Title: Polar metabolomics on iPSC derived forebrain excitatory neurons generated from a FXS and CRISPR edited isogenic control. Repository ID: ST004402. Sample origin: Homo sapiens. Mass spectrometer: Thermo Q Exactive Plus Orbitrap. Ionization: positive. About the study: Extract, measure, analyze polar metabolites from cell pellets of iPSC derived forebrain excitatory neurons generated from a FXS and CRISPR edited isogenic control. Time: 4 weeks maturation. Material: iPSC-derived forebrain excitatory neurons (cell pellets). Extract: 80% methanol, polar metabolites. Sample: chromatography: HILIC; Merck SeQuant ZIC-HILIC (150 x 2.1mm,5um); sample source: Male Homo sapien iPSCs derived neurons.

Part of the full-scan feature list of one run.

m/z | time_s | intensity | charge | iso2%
262.050 | 536 | 4.1e6 | 1 | -
176.055 | 536 | 1.0e6 | - | -
132.102 | 536 | 7.2e5 | - | -
159.077 | 536 | 5.9e5 | - | -
158.045 | 536 | 5.6e5 | - | -
222.029 | 537 | 6.8e5 | - | -
381.103 | 537 | 6.1e5 | 1 | -
134.045 | 539 | 1.4e6 | - | -
184.082 | 540 | 4.2e6 | - | -
86.097 | 540 | 2.5e6 | - | -
162.076 | 540 | 1.6e6 | - | -
184.084 | 540 | 1.3e6 | - | -
184.087 | 540 | 1.2e6 | - | -
184.100 | 540 | 8.4e5 | - | -
98.984 | 540 | 8.1e5 | - | -
184.073 | 543 | 5.5e8 | 1 | 1
125.000 | 543 | 2.3e6 | - | -
144.066 | 543 | 8.8e5 | - | -
367.139 | 545 | 5.3e7 | 1 | 2
550.205 | 545 | 2.5e6 | 1 | -
389.121 | 545 | 2.4e6 | - | -
427.106 | 545 | 2.0e6 | - | -
185.071 | 545 | 2.0e6 | 1 | -
572.187 | 545 | 6.7e5 | - | -
86.097 | 547 | 4.3e6 | - | -
395.161 | 549 | 1.5e6 | - | -
123.041 | 549 | 7.2e5 | 1 | -
74.097 | 550 | 4.9e6 | - | -
578.227 | 550 | 6.7e5 | 1 | -
104.107 | 557 | 1.4e7 | - | -
395.109 | 557 | 6.2e5 | 1 | -
212.043 | 559 | 9.9e6 | 1 | 1
132.077 | 559 | 2.2e6 | 1 | 2
113.108 | 559 | 6.3e5 | - | -
114.066 | 560 | 1.5e7 | 1 | -
130.159 | 560 | 6.3e5 | - | -
104.107 | 562 | 1.6e7 | - | -
132.077 | 562 | 2.2e6 | 1 | 2
227.125 | 562 | 6.7e5 | 1 | -
74.097 | 563 | 6.1e6 | 1 | -
234.077 | 568 | 1.4e6 | 1 | 5
104.107 | 569 | 1.2e7 | - | -
123.041 | 569 | 7.2e5 | 1 | 17
250.051 | 570 | 6.4e5 | 1 | -
136.062 | 573 | 7.8e5 | - | -
88.076 | 575 | 2.9e6 | - | -
156.077 | 576 | 1.4e7 | 1 | 1
74.097 | 576 | 6.2e6 | - | -
110.072 | 576 | 4.6e6 | - | -
164.008 | 576 | 8.2e5 | - | -
130.159 | 576 | 6.6e5 | - | -
104.107 | 578 | 1.3e7 | - | -
171.149 | 578 | 2.5e6 | - | -
283.045 | 579 | 1.2e6 | 1 | -
142.026 | 582 | 6.1e6 | 1 | -
116.071 | 584 | 1.7e6 | - | -
130.050 | 584 | 6.6e5 | - | -
74.097 | 585 | 5.7e6 | - | -
114.092 | 588 | 5.4e5 | - | -
104.107 | 591 | 1.6e7 | - | -
416.860 | 592 | 6.2e5 | 1 | -
88.076 | 595 | 2.9e6 | - | -
131.118 | 595 | 1.7e6 | - | -
110.072 | 598 | 1.1e6 | - | -
114.092 | 598 | 1.0e6 | 1 | -
132.102 | 598 | 6.4e5 | - | -
136.062 | 599 | 9.1e5 | - | -
130.159 | 601 | 7.0e5 | - | -
110.072 | 602 | 1.2e6 | - | -
198.027 | 608 | 6.3e5 | - | -
104.107 | 610 | 2.6e7 | 1 | -
90.092 | 610 | 1.4e6 | 1 | -
508.003 | 610 | 5.4e5 | 1 | -
74.097 | 611 | 7.0e6 | - | -
136.062 | 614 | 1.4e6 | 1 | -
366.096 | 615 | 1.0e7 | 1 | 4
88.076 | 615 | 2.9e6 | - | -
398.068 | 615 | 7.2e5 | 1 | 9
136.062 | 618 | 1.4e6 | 1 | -
86.097 | 621 | 5.6e5 | - | -
122.071 | 623 | 1.2e6 | 1 | -
104.107 | 624 | 1.8e7 | - | -
130.159 | 624 | 7.1e5 | - | -
265.112 | 627 | 2.9e6 | 1 | 6
305.098 | 628 | 1.3e7 | 1 | 2
148.060 | 628 | 7.2e6 | 1 | 1
350.156 | 628 | 4.9e6 | 1 | 2
327.080 | 628 | 3.6e6 | 1 | 2
88.076 | 628 | 3.0e6 | - | -
130.050 | 628 | 1.3e6 | 1 | -
84.045 | 628 | 8.7e5 | 1 | -
631.170 | 628 | 6.3e5 | 1 | 9
287.087 | 628 | 6.2e5 | 1 | -
116.071 | 630 | 1.7e6 | - | -
74.097 | 637 | 7.1e6 | - | -
74.097 | 646 | 7.4e6 | - | -
110.072 | 653 | 1.0e6 | - | -
74.097 | 655 | 7.4e6 | - | -
111.092 | 655 | 5.5e5 | - | -
613.159 | 659 | 3.0e6 | 1 | 8
74.097 | 672 | 7.9e6 | - | -
111.092 | 672 | 6.1e5 | - | -
164.128 | 678 | 5.8e5 | 1 | -
88.076 | 684 | 3.3e6 | - | -
118.087 | 685 | 1.0e7 | - | -
136.062 | 687 | 8.7e5 | - | -
110.072 | 687 | 7.3e5 | - | -
88.076 | 688 | 3.0e6 | - | -
123.040 | 701 | 5.6e5 | - | -
113.108 | 703 | 1.0e6 | - | -
90.092 | 703 | 7.0e5 | - | -
74.097 | 706 | 9.6e6 | - | -
111.092 | 712 | 6.5e5 | - | -
123.041 | 713 | 6.1e5 | - | -
104.107 | 715 | 3.9e6 | - | -
136.062 | 717 | 6.5e5 | - | -
74.097 | 720 | 8.9e6 | - | -
74.097 | 723 | 9.9e6 | - | -
131.086 | 723 | 5.2e5 | - | -
88.076 | 728 | 3.1e6 | - | -
123.041 | 728 | 6.1e5 | 1 | -
74.097 | 729 | 9.9e6 | - | -
139.123 | 730 | 9.1e5 | - | -
123.055 | 730 | 5.7e5 | - | -
123.040 | 732 | 6.0e5 | - | -
113.108 | 736 | 1.0e6 | - | -
74.097 | 738 | 1.0e7 | 1 | -
136.062 | 741 | 6.2e5 | - | -
110.072 | 741 | 5.5e5 | - | -
139.123 | 742 | 9.5e5 | - | -
123.055 | 744 | 5.4e5 | - | -
74.097 | 745 | 1.2e7 | - | -
144.982 | 746 | 8.1e5 | - | -
130.086 | 751 | 5.7e5 | - | -
123.041 | 754 | 6.7e5 | - | -
111.092 | 755 | 6.8e5 | - | -
110.072 | 755 | 5.4e5 | - | -
84.081 | 757 | 9.3e5 | - | -
136.062 | 757 | 6.3e5 | 1 | -
130.159 | 758 | 9.1e5 | - | -
144.982 | 760 | 1.2e6 | - | -
111.092 | 764 | 7.5e5 | - | -
147.113 | 765 | 5.0e6 | 1 | 1
130.086 | 765 | 3.6e6 | 1 | -
322.077 | 765 | 2.9e6 | 1 | 2
344.059 | 765 | 1.8e6 | 1 | 2
84.081 | 765 | 1.7e6 | 1 | -
367.134 | 765 | 6.1e5 | 1 | -
246.181 | 767 | 2.1e6 | 1 | -
90.092 | 767 | 6.6e5 | - | -
144.982 | 770 | 1.5e6 | - | -
123.041 | 770 | 6.0e5 | - | -
137.071 | 771 | 3.2e7 | 1 | -
74.097 | 778 | 1.2e7 | - | -
111.092 | 778 | 7.0e5 | - | -
123.041 | 778 | 7.0e5 | - | -
131.086 | 778 | 5.5e5 | - | -
146.980 | 783 | 7.3e5 | - | -
90.092 | 783 | 7.0e5 | - | -
88.076 | 784 | 3.4e6 | - | -
111.092 | 784 | 7.3e5 | - | -
113.108 | 790 | 1.1e6 | - | -
111.092 | 791 | 7.3e5 | - | -
74.097 | 793 | 1.1e7 | - | -
74.097 | 797 | 1.3e7 | - | -
139.123 | 797 | 1.2e6 | - | -
113.108 | 797 | 1.1e6 | - | -
175.119 | 799 | 2.5e7 | 1 | -
74.097 | 803 | 1.2e7 | - | -
144.982 | 804 | 1.9e6 | 1 | 46
113.108 | 804 | 1.2e6 | - | -
136.062 | 804 | 5.5e5 | - | -
74.097 | 807 | 1.4e7 | - | -
123.055 | 807 | 6.1e5 | - | -
137.071 | 809 | 8.5e5 | - | -
74.097 | 815 | 1.2e7 | 1 | -
111.092 | 816 | 8.9e5 | - | -
74.097 | 817 | 1.6e7 | 1 | -
118.087 | 817 | 9.5e6 | - | -
144.982 | 817 | 1.9e6 | - | -
123.041 | 817 | 7.4e5 | - | -
88.076 | 822 | 3.6e6 | - | -
90.092 | 823 | 7.7e5 | - | -
74.097 | 838 | 1.5e7 | - | -
123.041 | 838 | 6.9e5 | 1 | -
111.092 | 842 | 7.3e5 | - | -
74.097 | 844 | 1.4e7 | - | -
74.097 | 846 | 1.4e7 | - | -
123.055 | 849 | 6.2e5 | - | -
136.062 | 851 | 6.0e5 | - | -
113.108 | 873 | 1.1e6 | - | -
75.100 | 873 | 8.0e5 | - | -
111.092 | 873 | 7.4e5 | - | -
136.062 | 874 | 5.7e5 | - | -
88.076 | 878 | 3.7e6 | - | -
90.092 | 878 | 7.5e5 | - | -
74.097 | 880 | 1.5e7 | - | -
123.056 | 884 | 6.8e5 | - | -
123.041 | 893 | 7.3e5 | - | -
136.062 | 894 | 5.4e5 | - | -
